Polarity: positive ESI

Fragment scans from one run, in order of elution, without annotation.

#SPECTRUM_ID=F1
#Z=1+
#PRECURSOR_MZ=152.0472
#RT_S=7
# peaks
• 58.066	18
• 59.073	30
• 84.960	3
• 100.024	5
• 105.003	4
• 111.968	4
• 128.019	11
• 129.020	3
• 129.979	3
• 152.047	100

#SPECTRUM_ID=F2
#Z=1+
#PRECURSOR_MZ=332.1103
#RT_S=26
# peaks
• 135.003	15
• 149.059	35
• 159.005	55
• 186.080	33
• 204.091	54
• 212.068	100
• 230.071	24
• 248.080	18
• 272.080	15
• 332.110	46

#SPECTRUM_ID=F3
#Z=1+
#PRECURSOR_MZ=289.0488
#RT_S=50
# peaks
• 56.965	6
• 174.023	4
• 192.033	11
• 215.049	7
• 217.065	20
• 235.075	11
• 243.043	7
• 261.054	100
• 262.059	7
• 279.065	37

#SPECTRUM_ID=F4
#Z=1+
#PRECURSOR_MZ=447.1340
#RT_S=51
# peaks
• 188.071	8
• 192.033	7
• 217.065	17
• 235.075	8
• 243.044	6
• 261.054	100
• 262.058	7
• 279.065	38
• 316.060	7
• 447.134	14

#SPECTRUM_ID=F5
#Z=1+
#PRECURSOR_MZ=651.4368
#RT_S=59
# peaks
• 188.071	7
• 261.054	100
• 279.065	44
• 366.786	5
• 402.112	8
• 424.027	6
• 430.108	6
• 447.133	51
• 448.138	8
• 475.479	6

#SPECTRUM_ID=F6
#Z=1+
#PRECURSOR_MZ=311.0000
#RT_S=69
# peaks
• 178.018	22
• 180.033	10
• 196.028	27
• 198.044	26
• 206.012	22
• 224.023	98
• 242.034	23
• 287.985	100
• 288.927	27
• 305.996	42

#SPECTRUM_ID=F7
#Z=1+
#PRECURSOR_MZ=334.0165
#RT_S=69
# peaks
• 149.060	8
• 178.017	14
• 180.033	7
• 196.028	15
• 198.044	16
• 206.013	7
• 224.023	84
• 242.034	7
• 287.984	100
• 305.995	37

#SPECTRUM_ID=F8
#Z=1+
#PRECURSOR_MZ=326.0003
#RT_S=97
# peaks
• 205.017	17
• 223.028	100
• 224.031	5
• 241.038	47
• 247.119	37
• 274.906	15
• 298.935	15
• 302.984	56
• 316.946	5
• 320.994	20

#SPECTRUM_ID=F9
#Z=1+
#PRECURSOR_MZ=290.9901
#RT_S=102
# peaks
• 84.960	11
• 116.868	9
• 140.068	16
• 192.911	30
• 211.034	100
• 220.906	9
• 238.915	10
• 248.898	10
• 266.910	14
• 290.990	73

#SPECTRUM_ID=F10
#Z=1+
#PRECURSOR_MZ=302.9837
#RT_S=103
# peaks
• 185.187	7
• 205.018	27
• 214.777	5
• 223.028	100
• 224.031	8
• 228.087	5
• 241.039	64
• 270.952	6
• 285.874	6
• 302.985	49

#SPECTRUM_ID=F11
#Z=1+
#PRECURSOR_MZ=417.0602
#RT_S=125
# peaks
• 236.023	100
• 246.007	27
• 254.033	35
• 260.023	10
• 264.019	22
• 276.175	7
• 278.033	8
• 288.019	24
• 306.028	48
• 334.024	38

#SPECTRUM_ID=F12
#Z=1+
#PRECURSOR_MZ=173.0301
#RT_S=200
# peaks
• 72.081	5
• 99.003	10
• 122.019	59
• 125.961	4
• 130.039	5
• 130.966	5
• 132.004	15
• 148.977	13
• 149.941	7
• 150.014	100

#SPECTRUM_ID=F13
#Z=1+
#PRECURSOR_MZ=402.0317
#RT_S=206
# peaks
• 191.143	3
• 213.007	3
• 299.059	14
• 317.069	14
• 333.064	3
• 361.006	22
• 379.016	100
• 380.020	11
• 397.027	9

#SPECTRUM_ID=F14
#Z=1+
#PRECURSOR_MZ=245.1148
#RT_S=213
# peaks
• 66.931	6
• 84.960	24
• 135.868	7
• 143.106	8
• 170.060	9
• 212.915	12
• 240.910	11
• 241.196	7
• 245.115	100

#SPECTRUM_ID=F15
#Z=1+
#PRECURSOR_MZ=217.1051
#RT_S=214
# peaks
• 80.948	13
• 128.951	3
• 157.027	13
• 158.029	3
• 176.972	15
• 194.943	6
• 200.200	3
• 217.105	100

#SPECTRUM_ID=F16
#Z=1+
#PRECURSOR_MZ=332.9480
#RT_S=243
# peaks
• 105.034	6
• 135.003	100
• 149.060	76
• 150.063	6
• 166.962	4
• 236.965	10
• 312.166	4

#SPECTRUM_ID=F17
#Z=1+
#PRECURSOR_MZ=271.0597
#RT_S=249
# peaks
• 84.960	10
• 135.003	13
• 174.900	3
• 192.911	13
• 210.921	9
• 220.906	5
• 238.916	3
• 248.900	10
• 266.911	2
• 271.060	100

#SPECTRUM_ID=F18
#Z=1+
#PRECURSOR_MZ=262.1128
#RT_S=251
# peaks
• 59.074	2
• 69.945	2
• 90.977	100
• 155.974	3
• 202.085	3
• 218.155	3
• 244.134	4
• 262.112	21

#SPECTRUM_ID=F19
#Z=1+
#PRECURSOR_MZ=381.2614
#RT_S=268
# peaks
• 63.967	3
• 80.948	5
• 85.028	18
• 381.261	100

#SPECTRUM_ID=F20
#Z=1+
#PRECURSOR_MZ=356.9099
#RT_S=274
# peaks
• 80.948	3
• 90.977	100
• 105.964	2
• 140.068	3
• 158.964	3
• 220.935	58
• 288.922	16

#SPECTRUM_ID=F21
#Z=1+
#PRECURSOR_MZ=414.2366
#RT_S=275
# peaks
• 55.055	3
• 57.998	3
• 66.060	3
• 80.948	17
• 90.977	17
• 116.958	4
• 169.991	4
• 224.133	5
• 414.236	100

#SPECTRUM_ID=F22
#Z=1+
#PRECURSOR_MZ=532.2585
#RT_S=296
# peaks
• 124.050	3
• 445.226	23
• 463.237	100
• 464.242	14

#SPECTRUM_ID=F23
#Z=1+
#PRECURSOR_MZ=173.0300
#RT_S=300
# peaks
• 72.081	4
• 86.097	3
• 99.003	10
• 122.019	56
• 130.039	9
• 130.967	4
• 132.004	17
• 148.977	10
• 149.941	11
• 150.014	100

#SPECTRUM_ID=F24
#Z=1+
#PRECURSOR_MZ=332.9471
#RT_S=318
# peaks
• 128.953	6
• 135.003	100
• 149.060	66
• 150.063	5
• 227.201	6
• 236.964	5
• 245.238	3
• 252.771	4
• 264.961	5
• 297.228	4

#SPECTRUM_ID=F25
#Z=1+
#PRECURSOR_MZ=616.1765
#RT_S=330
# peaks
• 59.050	24
• 90.977	7
• 118.988	5
• 352.733	5
• 454.356	7
• 557.165	49
• 558.159	9
• 616.178	100

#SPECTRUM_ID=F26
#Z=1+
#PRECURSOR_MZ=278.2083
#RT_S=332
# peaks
• 80.948	100
• 90.977	16
• 104.107	5
• 107.967	10
• 124.087	18
• 156.011	6
• 168.051	11
• 204.044	35
• 213.923	6
• 278.208	58

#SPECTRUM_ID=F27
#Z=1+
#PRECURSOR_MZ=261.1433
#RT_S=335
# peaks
• 62.982	8
• 90.977	100
• 206.154	7
• 228.047	12
• 229.051	2
• 237.908	3

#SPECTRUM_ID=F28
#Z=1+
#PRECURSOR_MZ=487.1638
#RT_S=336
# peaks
• 90.977	12
• 176.923	9
• 194.934	15
• 220.934	4
• 282.905	2
• 288.921	2
• 350.893	4
• 409.173	2
• 440.184	4
• 487.161	100

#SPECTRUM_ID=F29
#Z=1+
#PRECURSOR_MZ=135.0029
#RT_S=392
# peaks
• 71.029	100
• 80.035	11
• 83.038	14
• 90.940	8
• 91.001	16
• 100.006	11
• 107.049	14
• 135.002	12

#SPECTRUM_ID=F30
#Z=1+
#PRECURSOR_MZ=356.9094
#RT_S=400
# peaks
• 90.977	100
• 220.935	53
• 288.922	19
